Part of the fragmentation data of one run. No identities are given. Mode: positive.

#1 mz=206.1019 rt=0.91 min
BEGIN PEAKS
> 118.0646 : 117
> 132.0790 : 125
> 144.0792 : 177
> 146.0606 : 396
> 147.0634 : 82
> 159.0923 : 57
> 163.0014 : 52
> 188.0353 : 63
> 188.0700 : 999
> 189.0719 : 64
END PEAKS

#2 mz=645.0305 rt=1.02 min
BEGIN PEAKS
> 278.9754 : 682
> 470.3516 : 804
> 476.4335 : 731
> 502.9582 : 999
> 506.5415 : 658
> 508.9459 : 658
> 537.2230 : 755
> 571.6333 : 804
> 573.5654 : 780
> 642.9839 : 706
END PEAKS

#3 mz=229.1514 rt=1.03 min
BEGIN PEAKS
> 86.0951 : 701
> 116.0708 : 999
> 118.0819 : 68
> 149.0028 : 78
> 163.0387 : 55
> 170.0874 : 70
> 181.9533 : 91
> 191.0106 : 63
> 198.0180 : 57
> 204.9415 : 60
END PEAKS

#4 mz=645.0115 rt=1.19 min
BEGIN PEAKS
> 378.8227 : 235
> 399.3989 : 260
> 488.9037 : 285
> 492.1683 : 243
> 527.2543 : 369
> 534.8552 : 269
> 564.6472 : 243
> 565.9166 : 260
> 569.0385 : 243
> 645.0065 : 999
END PEAKS

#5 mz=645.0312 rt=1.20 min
BEGIN PEAKS
> 148.0648 : 908
> 196.0226 : 727
> 276.0187 : 848
> 287.9055 : 848
> 302.9288 : 848
> 388.9733 : 848
> 523.2958 : 878
> 532.1531 : 787
> 535.5291 : 666
> 549.3045 : 999
END PEAKS

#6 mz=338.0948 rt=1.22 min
BEGIN PEAKS
> 99.9826 : 645
> 101.1228 : 773
> 150.9842 : 902
> 161.0015 : 838
> 170.9023 : 902
> 254.9574 : 645
> 263.0223 : 999
> 272.1297 : 870
> 314.9974 : 645
> 334.9684 : 773
END PEAKS

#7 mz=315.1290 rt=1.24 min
BEGIN PEAKS
> 98.9898 : 93
> 102.0596 : 90
> 105.0307 : 190
> 126.0509 : 90
> 132.0980 : 86
> 140.0661 : 131
> 148.9777 : 100
> 149.0582 : 999
> 174.8961 : 83
> 305.2175 : 100
END PEAKS

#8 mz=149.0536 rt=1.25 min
BEGIN PEAKS
> 85.0607 : 828
> 112.0379 : 771
> 121.0260 : 628
> 122.0190 : 599
> 127.0143 : 742
> 131.9708 : 799
> 132.0036 : 771
> 137.0010 : 657
> 144.9869 : 999
> 146.0351 : 628
END PEAKS

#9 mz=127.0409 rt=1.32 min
BEGIN PEAKS
> 84.0461 : 66
> 84.9592 : 816
> 86.0580 : 69
> 86.9522 : 45
> 102.9526 : 81
> 102.9659 : 97
> 109.0264 : 76
> 115.9303 : 38
> 120.9742 : 55
> 127.0390 : 999
END PEAKS

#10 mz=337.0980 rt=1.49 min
BEGIN PEAKS
> 105.0314 : 372
> 129.1266 : 360
> 167.0856 : 302
> 177.1318 : 279
> 255.9068 : 256
> 258.8671 : 267
> 285.1105 : 279
> 314.9031 : 279
> 316.1274 : 325
> 331.2198 : 999
END PEAKS

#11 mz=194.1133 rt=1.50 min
BEGIN PEAKS
> 116.9287 : 418
> 135.0466 : 999
> 149.0094 : 309
> 152.9638 : 508
> 170.9729 : 872
> 172.0348 : 490
> 173.0115 : 309
END PEAKS

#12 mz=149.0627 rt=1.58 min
BEGIN PEAKS
> 79.0535 : 65
> 101.0056 : 86
> 105.0316 : 316
> 108.9105 : 74
> 110.0036 : 71
> 115.0324 : 98
> 122.0188 : 160
> 130.0448 : 59
> 143.0470 : 106
> 149.0604 : 999
END PEAKS

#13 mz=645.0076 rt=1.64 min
BEGIN PEAKS
> 181.0492 : 341
> 185.0416 : 329
> 362.8509 : 316
> 369.0144 : 341
> 424.0303 : 417
> 428.9323 : 493
> 486.8899 : 341
> 563.9890 : 430
> 610.3250 : 405
> 645.0121 : 999
END PEAKS

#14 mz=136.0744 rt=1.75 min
BEGIN PEAKS
> 79.0509 : 58
> 105.0430 : 106
> 108.9983 : 53
> 136.0742 : 999
END PEAKS

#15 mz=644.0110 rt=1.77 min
BEGIN PEAKS
> 149.0636 : 100
> 199.0180 : 96
> 351.8533 : 179
> 393.3459 : 93
> 474.9196 : 106
> 540.1575 : 86
> 570.0580 : 123
> 598.0557 : 96
> 641.4973 : 159
> 644.0084 : 999
END PEAKS

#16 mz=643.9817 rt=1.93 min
BEGIN PEAKS
> 185.0961 : 731
> 380.8654 : 804
> 394.8477 : 682
> 445.1252 : 658
> 455.3685 : 999
> 472.0468 : 731
> 525.9867 : 804
> 561.7738 : 634
> 582.1453 : 707
> 602.0282 : 853
END PEAKS

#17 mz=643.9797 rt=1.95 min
BEGIN PEAKS
> 181.9860 : 646
> 431.0345 : 490
> 443.9629 : 588
> 461.3873 : 490
> 469.5356 : 509
> 471.4388 : 509
> 531.5971 : 509
> 543.5801 : 666
> 641.0111 : 999
> 642.2498 : 490
END PEAKS

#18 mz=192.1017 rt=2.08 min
BEGIN PEAKS
> 99.0812 : 84
> 107.9560 : 92
> 131.0323 : 87
> 135.0459 : 156
> 150.9763 : 72
> 152.0417 : 98
> 163.9235 : 130
> 167.9813 : 113
> 186.9428 : 121
> 192.0996 : 999
END PEAKS

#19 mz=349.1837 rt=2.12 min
BEGIN PEAKS
> 131.0039 : 56
> 145.0493 : 74
> 167.0213 : 67
> 197.0656 : 72
> 252.9462 : 65
> 266.9839 : 67
> 281.0790 : 72
> 287.8945 : 67
> 334.2339 : 60
> 349.1878 : 999
END PEAKS

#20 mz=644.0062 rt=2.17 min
BEGIN PEAKS
> 233.0544 : 106
> 285.1676 : 87
> 405.0344 : 87
> 436.3784 : 106
> 557.9166 : 90
> 561.1041 : 87
> 564.2424 : 90
> 602.0148 : 117
> 641.0009 : 287
> 644.0132 : 999
END PEAKS

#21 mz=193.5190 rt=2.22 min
BEGIN PEAKS
> 95.0506 : 264
> 103.0542 : 215
> 133.1044 : 313
> 135.0443 : 999
> 141.0276 : 343
> 147.0244 : 215
> 150.0249 : 548
> 156.0065 : 196
> 167.0226 : 245
> 173.9181 : 225
END PEAKS

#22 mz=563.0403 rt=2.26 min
BEGIN PEAKS
> 101.0308 : 115
> 156.0086 : 169
> 293.0146 : 999
> 294.0208 : 169
> 295.0108 : 172
> 311.0223 : 118
> 363.0063 : 115
> 461.3380 : 118
> 503.5621 : 121
> 513.1600 : 123
END PEAKS

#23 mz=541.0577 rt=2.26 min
BEGIN PEAKS
> 114.0106 : 81
> 140.0169 : 95
> 156.0110 : 524
> 157.0138 : 203
> 271.0323 : 999
> 272.0223 : 105
> 273.0343 : 198
> 290.0193 : 105
> 399.9488 : 83
> 477.9606 : 112
END PEAKS

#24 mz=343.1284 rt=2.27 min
BEGIN PEAKS
> 116.0702 : 638
> 163.0776 : 659
> 194.8988 : 638
> 224.1025 : 786
> 257.0114 : 999
> 269.0852 : 978
> 283.0627 : 638
> 294.0264 : 936
> 305.9346 : 638
> 319.9244 : 595
END PEAKS

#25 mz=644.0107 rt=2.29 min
BEGIN PEAKS
> 156.0116 : 94
> 371.2336 : 107
> 392.1548 : 94
> 408.0480 : 94
> 470.8177 : 110
> 529.4028 : 104
> 573.9892 : 117
> 602.0293 : 120
> 641.0035 : 146
> 644.0079 : 999
END PEAKS

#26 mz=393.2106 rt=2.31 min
BEGIN PEAKS
> 84.0806 : 64
> 226.0686 : 58
> 253.9931 : 84
> 279.9751 : 62
> 293.9158 : 58
> 315.0618 : 72
> 318.0930 : 64
> 348.0038 : 72
> 348.2892 : 74
> 393.2074 : 999
END PEAKS

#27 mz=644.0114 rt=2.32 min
BEGIN PEAKS
> 161.0376 : 109
> 275.1097 : 106
> 455.9966 : 122
> 496.6798 : 138
> 502.9937 : 106
> 553.5306 : 129
> 602.0122 : 228
> 613.0576 : 125
> 641.0037 : 106
> 644.0029 : 999
END PEAKS

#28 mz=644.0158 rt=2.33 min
BEGIN PEAKS
> 175.0078 : 90
> 298.3026 : 85
> 353.9231 : 101
> 374.9156 : 112
> 386.4409 : 90
> 442.9830 : 109
> 498.9641 : 77
> 560.6805 : 98
> 609.3254 : 98
> 644.0157 : 999
END PEAKS

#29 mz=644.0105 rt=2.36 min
BEGIN PEAKS
> 161.0068 : 93
> 236.9570 : 96
> 302.0038 : 113
> 524.5480 : 107
> 539.0416 : 99
> 555.8113 : 116
> 569.4398 : 90
> 600.4796 : 128
> 622.0290 : 122
> 644.0118 : 999
END PEAKS

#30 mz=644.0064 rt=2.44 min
BEGIN PEAKS
> 228.9166 : 90
> 338.9113 : 90
> 411.9912 : 92
> 434.9875 : 82
> 494.1840 : 79
> 496.2471 : 113
> 500.9772 : 79
> 530.4543 : 74
> 564.5189 : 69
> 644.0118 : 999
END PEAKS

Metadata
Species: Homo sapiens
MS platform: impact
Extract: ethanol-water (9:1)
Time: day 2
Material: feces
Method: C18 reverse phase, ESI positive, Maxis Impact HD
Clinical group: healthy
Data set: Malawi Legume Study
